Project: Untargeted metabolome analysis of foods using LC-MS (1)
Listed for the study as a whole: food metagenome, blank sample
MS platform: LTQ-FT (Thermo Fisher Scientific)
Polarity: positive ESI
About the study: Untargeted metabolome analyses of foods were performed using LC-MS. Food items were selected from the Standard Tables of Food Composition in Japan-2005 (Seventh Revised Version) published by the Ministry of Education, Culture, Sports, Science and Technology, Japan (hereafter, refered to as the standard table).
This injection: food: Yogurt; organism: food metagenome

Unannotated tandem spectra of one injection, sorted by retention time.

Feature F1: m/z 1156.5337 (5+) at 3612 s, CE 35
(1219.5015) 18, (1906.5168) 18, (1907.6871) 18, (1920.5353) 80, (1926.4636) 36, (1951.3041) 24, (1952.6218) 15, (1954.0399) 20, (1957.8749) 34, (1962.8895) 19, (1965.1080) 51, (1970.2328) 28, (1971.3855) 24, (1972.4645) 17, (1978.8416) 86, (1982.4875) 24, (1984.3533) 25, (1987.3739) 100, (1988.3649) 21, (1989.7325) 73, (1992.7567) 16, (1996.0773) 22

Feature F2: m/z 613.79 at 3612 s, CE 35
(220.9753) 37, (267.3200) 42, (295.2090) 8, (381.1106) 23, (427.7115) 61, (471.1300) 30, (525.4064) 43, (538.1174) 11, (546.3651) 34, (555.5851) 21, (569.5988) 45, (582.5204) 47, (584.1833) 33, (594.6844) 12, (595.4603) 100, (596.2259) 88

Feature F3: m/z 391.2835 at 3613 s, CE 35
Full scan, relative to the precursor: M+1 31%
(123.1389) 11, (149.1030) 100, (150.0356) 31, (161.0666) 10, (166.8244) 32, (174.8112) 9, (190.9566) 12, (233.0340) 13, (261.2428) 78, (273.0144) 8, (278.8720) 27, (280.0354) 41, (304.3609) 9, (321.2568) 10, (328.9144) 13, (333.2317) 8, (334.2611) 8, (336.6993) 12, (343.0619) 30, (347.1004) 22, (356.7668) 33, (374.2573) 58

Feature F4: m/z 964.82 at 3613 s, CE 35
(495.4022) 13, (577.8800) 11, (634.0567) 26, (732.1407) 16, (781.3484) 18, (782.2955) 9, (784.1642) 16, (796.5528) 28, (845.2657) 11, (858.8502) 29, (869.2546) 13, (878.2477) 100, (889.7902) 26, (895.1850) 28, (899.8527) 11, (900.9139) 41, (901.6357) 26, (920.2092) 63, (932.0339) 12, (934.8852) 95, (942.4555) 12, (952.7274) 16

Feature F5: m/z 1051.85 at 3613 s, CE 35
(534.3527) 24, (632.9629) 100, (805.2993) 37, (840.5596) 25, (868.4701) 23, (975.7236) 32

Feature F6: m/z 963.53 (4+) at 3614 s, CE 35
(548.4005) 12, (905.6564) 20, (919.4914) 46, (933.7755) 17, (1036.7548) 14, (1037.4587) 14, (1076.9211) 14, (1137.3546) 42, (1207.3047) 41, (1846.0320) 13, (1849.6625) 21, (1886.9524) 17, (1911.2382) 16, (1953.5692) 17, (1970.9788) 72, (1976.0704) 14, (1977.0212) 39, (1981.9841) 20, (1991.5140) 18, (1993.4016) 100, (1994.5482) 94, (1996.7013) 19

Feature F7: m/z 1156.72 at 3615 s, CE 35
(520.6165) 4, (682.6599) 27, (901.6309) 6, (1032.0759) 100, (1047.1849) 24, (1084.5452) 58, (1135.9750) 20, (1138.4851) 44

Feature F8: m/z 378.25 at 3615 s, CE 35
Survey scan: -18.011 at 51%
(127.0163) 10, (134.9880) 31, (139.1455) 25, (144.9418) 21, (149.0117) 8, (153.0369) 7, (165.1336) 17, (168.9743) 7, (181.0302) 17, (214.9635) 8, (218.9279) 7, (288.7336) 31, (292.1328) 6, (305.2150) 14, (311.0470) 10, (333.1208) 30, (339.0770) 14, (341.9500) 9, (343.2088) 34, (357.1389) 23, (359.8718) 29, (361.0789) 100

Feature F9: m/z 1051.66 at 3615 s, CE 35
(817.5190) 2, (1004.5171) 23, (1015.4893) 11, (1028.5637) 100

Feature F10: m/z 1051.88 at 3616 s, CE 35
(639.3280) 38, (898.7651) 13, (961.1266) 12, (999.9512) 100, (1012.9362) 16, (1013.8276) 11

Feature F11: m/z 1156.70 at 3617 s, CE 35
(311.3698) 25, (667.1245) 72, (1018.6606) 100

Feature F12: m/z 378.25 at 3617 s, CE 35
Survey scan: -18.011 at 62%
(120.9164) 11, (128.9747) 12, (141.0171) 10, (155.1412) 13, (156.9896) 19, (159.0317) 20, (163.0020) 16, (164.9750) 15, (166.9252) 17, (169.2081) 14, (213.2568) 19, (221.1038) 18, (235.2647) 15, (255.1960) 10, (265.3051) 12, (289.1312) 11, (306.9280) 13, (329.0864) 60, (343.0911) 69, (347.0241) 15, (360.1648) 62, (361.1205) 100

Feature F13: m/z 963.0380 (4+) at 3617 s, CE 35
(919.5034) 24, (933.8549) 25, (1036.9478) 15, (1094.8823) 9, (1137.2705) 30, (1207.7188) 23, (1826.6584) 15, (1876.8109) 16, (1883.2664) 26, (1912.4398) 39, (1917.9045) 7, (1945.0092) 16, (1952.4192) 100, (1961.0271) 16, (1973.4828) 56, (1977.3865) 8, (1980.1913) 15, (1990.4869) 8, (1991.7631) 20, (1992.7766) 13, (1996.0609) 15, (1999.5316) 32

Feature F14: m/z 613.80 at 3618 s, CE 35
(205.1317) 100, (239.2141) 26, (309.0803) 59, (369.3054) 52, (415.3593) 34, (453.0864) 68, (469.3505) 51, (515.4346) 34, (518.2570) 75, (522.0445) 24, (535.1888) 71, (553.0856) 19, (559.0287) 36, (565.8104) 24, (572.6588) 38, (577.6707) 34, (594.9902) 73, (595.7408) 44, (596.6979) 49

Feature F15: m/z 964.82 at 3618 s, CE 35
(441.4757) 2, (626.5405) 8, (673.9501) 4, (801.1988) 11, (900.5310) 7, (901.3189) 25, (906.6189) 44, (920.6780) 18, (927.7133) 36, (934.9376) 100, (942.8364) 54

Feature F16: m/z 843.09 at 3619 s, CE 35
(427.7363) 8, (470.3054) 14, (513.6608) 28, (640.1086) 18, (697.7340) 86, (702.0880) 33, (737.3038) 27, (768.6364) 18, (783.0401) 12, (806.0920) 35, (807.2756) 35, (814.4251) 100, (823.8700) 9, (824.7772) 35, (826.0380) 30

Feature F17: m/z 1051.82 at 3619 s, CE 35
(347.5063) 13, (981.4761) 7, (997.3372) 27, (1001.2617) 100

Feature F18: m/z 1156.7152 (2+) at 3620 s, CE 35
(1846.5608) 2, (1867.5892) 2, (1901.0227) 5, (1926.3942) 3, (1931.8074) 3, (1946.6058) 4, (1947.6124) 7, (1953.7657) 8, (1957.4344) 4, (1958.3268) 3, (1961.1936) 13, (1963.9462) 4, (1965.7439) 4, (1966.3938) 6, (1969.6161) 2, (1972.8339) 2, (1982.3083) 2, (1983.3229) 4, (1985.7416) 19, (1988.3868) 100, (1994.1442) 3, (1995.9875) 3

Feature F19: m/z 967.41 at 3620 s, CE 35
(341.3873) 26, (553.8143) 10, (813.1924) 37, (816.7620) 8, (818.6404) 33, (849.6751) 32, (859.1575) 14, (920.3394) 86, (931.7542) 13, (947.4791) 100, (948.3616) 35

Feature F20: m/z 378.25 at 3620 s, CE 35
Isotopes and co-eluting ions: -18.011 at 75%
(135.1582) 16, (144.9503) 21, (146.8190) 16, (187.0805) 9, (189.0209) 13, (193.0016) 8, (207.0309) 12, (209.1269) 7, (217.2456) 8, (219.1567) 8, (229.1852) 11, (231.0086) 9, (289.1864) 34, (306.1629) 19, (307.3080) 14, (315.1962) 7, (328.7552) 7, (329.3571) 42, (343.0739) 92, (346.9130) 17, (360.0954) 100, (360.9778) 83

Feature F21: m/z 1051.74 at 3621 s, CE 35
(812.3070) 54, (956.2354) 100

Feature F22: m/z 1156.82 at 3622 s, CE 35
(315.7623) 11, (491.3629) 43, (1034.7296) 23, (1084.6990) 45, (1133.3171) 100

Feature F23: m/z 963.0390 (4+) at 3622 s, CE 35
(877.6710) 11, (905.6232) 9, (933.9364) 21, (1137.2395) 12, (1207.4059) 23, (1349.6298) 12, (1378.4204) 10, (1798.5883) 10, (1878.9567) 11, (1891.7714) 42, (1929.9608) 17, (1947.3707) 74, (1955.8015) 81, (1966.7253) 100, (1967.6095) 20, (1968.4817) 12, (1975.2498) 13, (1991.4564) 34, (1993.4197) 30, (1995.8571) 15, (1997.0632) 10, (1999.4381) 16

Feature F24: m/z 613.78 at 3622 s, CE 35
(355.3898) 11, (369.1694) 9, (395.2205) 13, (399.3915) 9, (465.2244) 18, (492.3701) 30, (493.5289) 21, (499.2411) 29, (514.5620) 18, (519.3508) 17, (524.1349) 26, (531.7482) 10, (547.3331) 22, (553.3560) 15, (555.2426) 23, (559.7064) 10, (567.5558) 68, (575.0190) 11, (577.6700) 6, (586.2462) 8, (595.2194) 18, (596.0274) 100

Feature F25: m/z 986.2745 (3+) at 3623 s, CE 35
(992.5640) 25, (1063.4573) 8, (1103.3442) 9, (1122.1155) 12, (1305.5460) 11, (1336.1000) 8, (1851.4337) 8, (1908.0680) 10, (1914.7435) 39, (1922.6809) 8, (1928.2434) 14, (1933.3582) 23, (1936.3552) 16, (1946.3098) 10, (1956.7698) 72, (1959.0530) 10, (1979.9135) 17, (1981.2760) 100, (1989.9376) 32, (1991.1083) 16, (1996.4015) 10, (1997.3087) 21

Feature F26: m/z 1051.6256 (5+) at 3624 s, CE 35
(1303.2039) 13, (1830.0100) 25, (1922.0261) 88, (1924.8549) 24, (1929.0895) 11, (1935.0325) 21, (1939.8873) 17, (1956.2135) 24, (1961.3798) 18, (1963.8859) 15, (1967.9318) 20, (1969.7166) 13, (1972.8406) 76, (1973.9060) 14, (1974.8207) 16, (1979.3533) 29, (1984.4728) 16, (1985.0906) 28, (1986.1560) 14, (1993.0710) 83, (1996.6158) 100, (1999.3689) 82

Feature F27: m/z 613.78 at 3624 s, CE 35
(198.8010) 26, (411.0120) 21, (433.1241) 16, (441.3109) 22, (442.0513) 20, (455.1666) 15, (498.9485) 43, (511.2618) 14, (516.3684) 13, (549.8222) 29, (554.2171) 30, (558.1895) 8, (570.2416) 51, (577.2686) 46, (578.6857) 9, (584.2281) 29, (587.9999) 56, (595.1650) 100, (596.1321) 37, (596.8621) 84

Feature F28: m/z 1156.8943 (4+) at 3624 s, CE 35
(1200.6204) 37, (1218.7006) 17, (1418.1893) 19, (1833.8617) 31, (1859.6891) 31, (1865.6243) 54, (1887.0750) 43, (1896.5378) 21, (1923.7894) 58, (1933.4901) 78, (1947.0365) 25, (1952.1017) 100, (1976.1476) 67, (1980.1246) 33, (1981.8698) 19, (1983.3245) 17, (1987.2133) 17, (1988.3796) 25, (1989.3517) 47, (1994.3973) 32, (1995.1306) 61, (1997.7415) 21

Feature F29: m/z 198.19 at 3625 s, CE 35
(69.0156) 35, (79.0392) 15, (80.9335) 36, (82.8835) 99, (92.9273) 32, (95.0676) 55, (96.9442) 100, (99.9837) 14, (106.9677) 71, (110.9847) 42, (113.9550) 21, (121.0948) 62, (123.0049) 16, (135.0175) 26, (139.1326) 8, (141.9386) 8, (156.1952) 19, (156.9025) 13, (163.1463) 18, (167.8347) 17, (170.0553) 15, (180.1533) 36

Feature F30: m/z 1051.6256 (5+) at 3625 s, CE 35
(1886.1991) 56, (1902.9899) 18, (1904.8737) 37, (1914.0765) 72, (1918.6847) 30, (1935.0330) 13, (1949.6569) 33, (1953.6428) 79, (1959.2701) 75, (1960.6542) 35, (1963.2155) 25, (1965.3132) 19, (1968.5555) 22, (1969.3109) 16, (1974.7892) 100, (1977.9479) 37, (1980.8365) 17, (1982.3966) 27, (1985.7458) 23, (1991.5120) 50, (1994.6312) 40, (1995.9628) 60

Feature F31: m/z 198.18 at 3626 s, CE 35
(69.0264) 24, (80.9016) 20, (83.0725) 35, (93.0906) 24, (95.0629) 24, (96.9603) 100, (100.0767) 21, (107.0122) 33, (109.0678) 15, (109.8880) 29, (114.0160) 32, (120.9896) 83, (122.8689) 23, (125.1446) 14, (128.0719) 79, (135.1187) 51, (138.0937) 9, (140.9183) 15, (152.0786) 12, (163.1374) 11, (168.1948) 13, (180.1239) 35

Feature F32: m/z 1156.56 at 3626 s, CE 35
(682.2045) 21, (975.8668) 43, (1015.3136) 32, (1020.1755) 14, (1055.5991) 40, (1095.6610) 75, (1116.7682) 35, (1121.8618) 48, (1135.1417) 100, (1142.7607) 44

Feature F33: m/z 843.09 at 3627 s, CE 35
(377.3688) 100, (447.9159) 25, (465.2490) 65, (471.3943) 34, (473.3113) 18, (744.7796) 38, (796.7635) 31, (821.7939) 13

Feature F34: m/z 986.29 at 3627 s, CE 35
(478.3476) 8, (685.4562) 8, (787.3171) 19, (856.2412) 44, (921.4659) 10, (924.8655) 7, (950.0022) 5, (958.7584) 10, (965.3368) 100, (968.1511) 38

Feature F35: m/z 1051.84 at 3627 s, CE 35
(392.9956) 34, (657.4540) 17, (806.5836) 26, (848.9542) 100, (872.0339) 50, (897.5706) 18, (993.4951) 62, (1015.7716) 23, (1033.4514) 34, (1036.6272) 22, (1051.8552) 23

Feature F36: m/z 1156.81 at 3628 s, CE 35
(343.5097) 58, (742.4575) 24, (1126.1763) 100, (1139.0548) 15

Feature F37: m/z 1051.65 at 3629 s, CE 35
(487.9484) 15, (697.1078) 30, (783.3418) 8, (1005.0769) 100

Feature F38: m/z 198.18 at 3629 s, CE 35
(68.9596) 31, (80.9767) 31, (82.9824) 100, (84.0464) 13, (85.9266) 37, (93.0263) 48, (95.0092) 67, (96.9196) 90, (99.9633) 29, (107.0531) 94, (110.9776) 47, (114.0487) 41, (121.0081) 42, (124.9833) 22, (128.1119) 59, (135.0894) 38, (142.0822) 11, (156.0069) 12, (163.1004) 20, (169.9541) 30, (180.0763) 86, (181.0692) 13

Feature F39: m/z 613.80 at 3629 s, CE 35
(249.0367) 5, (312.9525) 14, (341.2847) 25, (362.8771) 11, (379.2490) 34, (383.1644) 23, (421.3187) 38, (422.8633) 6, (426.1566) 10, (447.8310) 19, (468.2980) 26, (480.9561) 8, (483.6749) 14, (490.3270) 6, (505.6937) 9, (511.3010) 20, (535.6252) 16, (566.3732) 7, (567.7924) 9, (585.8515) 19, (594.9086) 14, (595.5349) 100

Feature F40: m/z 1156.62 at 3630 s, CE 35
(409.4427) 100, (842.8849) 88, (950.2544) 48, (1025.0452) 16, (1068.4158) 70, (1097.1427) 32, (1110.2980) 58, (1138.1433) 80, (1145.4760) 44

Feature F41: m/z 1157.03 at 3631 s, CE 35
(472.2312) 16, (755.7499) 9, (1105.6602) 95, (1129.3220) 100, (1133.3788) 49, (1134.5295) 19, (1139.5028) 81

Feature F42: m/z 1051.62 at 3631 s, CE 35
(312.9465) 38, (795.6268) 85, (840.4446) 47, (872.6681) 100

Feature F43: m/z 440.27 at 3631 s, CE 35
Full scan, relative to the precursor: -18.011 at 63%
(201.1917) 14, (211.1912) 11, (213.1740) 30, (245.1589) 15, (277.2238) 39, (283.2408) 37, (319.1867) 12, (336.2737) 10, (350.2390) 11, (373.0071) 21, (373.8341) 31, (377.2528) 32, (422.1930) 100, (423.3736) 63

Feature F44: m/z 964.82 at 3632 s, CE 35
(390.4064) 23, (743.6252) 20, (798.1552) 25, (820.3828) 28, (837.4828) 37, (847.1851) 79, (850.4017) 35, (863.5574) 23, (875.3861) 39, (887.1064) 100, (901.2306) 64, (905.1691) 24, (911.5893) 37, (920.3337) 35, (921.1597) 21, (929.5438) 41, (934.7393) 79, (935.4853) 29, (940.3830) 92, (943.0906) 38, (946.5057) 21, (947.7504) 51

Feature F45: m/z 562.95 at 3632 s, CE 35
(355.3575) 27, (415.1773) 34, (425.0643) 25, (459.0129) 53, (460.5194) 30, (498.9474) 28, (504.9822) 100, (506.5284) 23, (511.2508) 22, (518.7214) 82, (527.1766) 94, (542.7974) 39

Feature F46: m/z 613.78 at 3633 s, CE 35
(198.8016) 25, (205.0476) 16, (235.2431) 22, (387.3845) 10, (405.2070) 11, (421.4906) 24, (422.1892) 11, (432.4016) 43, (436.4421) 23, (467.2233) 21, (473.1823) 11, (489.5502) 15, (508.9297) 23, (551.1437) 48, (553.3992) 13, (556.9671) 56, (567.0958) 17, (570.4820) 12, (572.9557) 20, (585.4105) 27, (595.4675) 84, (596.5168) 100

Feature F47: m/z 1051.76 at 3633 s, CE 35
(706.1605) 6, (795.8661) 6, (840.1958) 8, (841.6538) 23, (1001.2148) 100, (1001.9834) 23, (1004.9342) 11, (1037.3706) 29

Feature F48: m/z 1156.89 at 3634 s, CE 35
(512.4885) 100

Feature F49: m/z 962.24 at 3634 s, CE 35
(407.1943) 6, (493.4965) 6, (496.3466) 18, (548.5511) 9, (667.4083) 6, (781.1656) 21, (826.5502) 7, (926.9390) 30, (943.0784) 100, (952.0701) 36

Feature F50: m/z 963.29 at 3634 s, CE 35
(510.9030) 11, (512.7663) 3, (567.0403) 3, (597.4804) 8, (711.6564) 5, (743.1252) 9, (867.8610) 23, (889.1136) 3, (898.2828) 11, (900.3035) 58, (919.3012) 52, (920.3549) 10, (921.7029) 12, (933.7968) 100, (934.5532) 22, (936.3814) 14, (943.7648) 3

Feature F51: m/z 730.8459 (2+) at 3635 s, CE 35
(347.7382) 88, (437.3215) 10, (537.4200) 16, (676.9307) 76, (688.6912) 45, (694.4250) 13, (701.9189) 23, (809.1287) 15, (854.4254) 87, (855.9055) 49, (866.6260) 40, (898.0818) 39, (967.8082) 100, (1070.7229) 26, (1144.4736) 91, (1228.6631) 11, (1369.7974) 28

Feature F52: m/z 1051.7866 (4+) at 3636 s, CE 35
(1020.4579) 5, (1237.5055) 4, (1865.3854) 6, (1929.4906) 8, (1942.2238) 9, (1943.6661) 9, (1946.3165) 15, (1947.6530) 40, (1958.4290) 12, (1962.9142) 7, (1968.6342) 73, (1969.2722) 20, (1970.1029) 4, (1973.1488) 100, (1975.3163) 25, (1982.9769) 10, (1985.9010) 4, (1987.2970) 15, (1992.4796) 24, (1995.0779) 6, (1998.1155) 5, (1999.2377) 4

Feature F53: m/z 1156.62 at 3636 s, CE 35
(734.7070) 6, (1061.9254) 75, (1067.5100) 73, (1119.6292) 100, (1138.2590) 13

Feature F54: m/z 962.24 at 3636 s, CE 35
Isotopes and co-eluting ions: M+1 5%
(403.4486) 9, (523.1601) 13, (631.9853) 8, (722.4174) 8, (831.0060) 32, (836.1389) 37, (879.5245) 15, (925.1214) 15, (928.8404) 47, (929.4684) 23, (939.6132) 20, (942.0620) 13, (949.5684) 100, (953.0468) 22

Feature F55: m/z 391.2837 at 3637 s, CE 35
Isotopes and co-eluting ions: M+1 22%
(136.8728) 15, (138.8665) 17, (148.8832) 38, (150.0691) 26, (165.1396) 17, (167.0285) 40, (167.9914) 24, (183.2061) 39, (204.9065) 18, (207.0207) 12, (227.2780) 23, (260.9035) 17, (267.2778) 12, (278.9670) 44, (280.0059) 100, (288.0198) 13, (320.1022) 16, (351.1220) 37, (356.8073) 21, (360.9297) 19, (374.0475) 58, (374.9529) 23

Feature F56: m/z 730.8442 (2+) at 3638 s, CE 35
(493.3260) 8, (498.9490) 17, (578.7801) 37, (598.3342) 20, (631.5622) 7, (642.8609) 34, (676.8327) 14, (677.4828) 10, (689.8354) 11, (693.9759) 18, (699.0453) 7, (703.6531) 57, (712.7906) 9, (713.4207) 37, (721.9241) 11, (742.4977) 18, (796.9199) 46, (855.4519) 100, (876.2153) 41, (1001.6580) 10, (1023.2183) 23, (1034.8882) 13

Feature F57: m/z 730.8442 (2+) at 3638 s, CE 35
(366.1174) 6, (497.2954) 5, (587.4557) 9, (589.1942) 9, (612.7316) 11, (671.4592) 19, (678.1111) 59, (687.6580) 31, (694.7436) 22, (695.3558) 7, (713.0094) 7, (714.1782) 33, (720.1495) 100, (747.0613) 28, (856.4529) 16, (876.8360) 69, (877.6602) 23, (883.6785) 17, (956.0239) 8, (1024.0497) 6, (1244.6532) 9, (1287.0265) 16

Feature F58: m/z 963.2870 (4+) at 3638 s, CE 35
(900.4240) 24, (905.8126) 11, (919.5411) 23, (934.2037) 32, (1037.0044) 21, (1137.4323) 21, (1207.1287) 29, (1207.7676) 13, (1863.1633) 19, (1917.0658) 29, (1934.5121) 12, (1954.9440) 100, (1957.8036) 51, (1965.0310) 30, (1968.4818) 84, (1969.4957) 30, (1971.0118) 12, (1978.2755) 23, (1979.0554) 10, (1986.5250) 10, (1992.7997) 48, (1998.5253) 31

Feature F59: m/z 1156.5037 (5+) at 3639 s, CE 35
(1184.5752) 9, (1839.0851) 6, (1859.2189) 23, (1905.5924) 13, (1914.1707) 7, (1920.6107) 11, (1923.1259) 21, (1939.6726) 45, (1944.3793) 6, (1954.1013) 9, (1958.2155) 8, (1959.7874) 9, (1961.4807) 100, (1963.5570) 15, (1974.4353) 59, (1982.1448) 9, (1984.4606) 8, (1986.0099) 22, (1990.7585) 21, (1995.5607) 9, (1996.4338) 6, (1998.0360) 14

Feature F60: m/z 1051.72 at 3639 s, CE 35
(611.5176) 49, (840.5294) 35, (876.8712) 33, (1007.4597) 19, (1024.4415) 100

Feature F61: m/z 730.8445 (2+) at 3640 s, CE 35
(481.4644) 28, (536.9395) 10, (543.4240) 45, (595.0397) 15, (604.2158) 14, (614.3360) 54, (632.8857) 19, (675.2742) 47, (681.3054) 43, (684.3981) 10, (692.6173) 15, (695.2668) 17, (698.2214) 42, (721.1605) 52, (721.9873) 57, (743.0502) 14, (876.9509) 24, (882.0704) 100, (898.0583) 22, (949.2162) 69, (980.0178) 42, (1234.7948) 35

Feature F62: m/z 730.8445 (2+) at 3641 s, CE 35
(208.9757) 20, (327.2271) 30, (555.0880) 22, (574.9715) 30, (673.5637) 18, (690.8434) 21, (695.4506) 40, (699.1352) 29, (700.6458) 41, (712.7164) 18, (722.1190) 27, (723.0549) 83, (797.5358) 48, (816.1558) 34, (851.2658) 87, (855.2032) 67, (856.0381) 56, (865.3243) 20, (870.8353) 100, (876.9185) 35, (979.4182) 59, (1024.1553) 100

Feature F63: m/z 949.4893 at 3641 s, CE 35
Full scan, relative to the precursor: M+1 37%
(480.4077) 14, (624.6175) 14, (642.4252) 100, (769.5593) 12, (912.2104) 3, (931.8107) 13
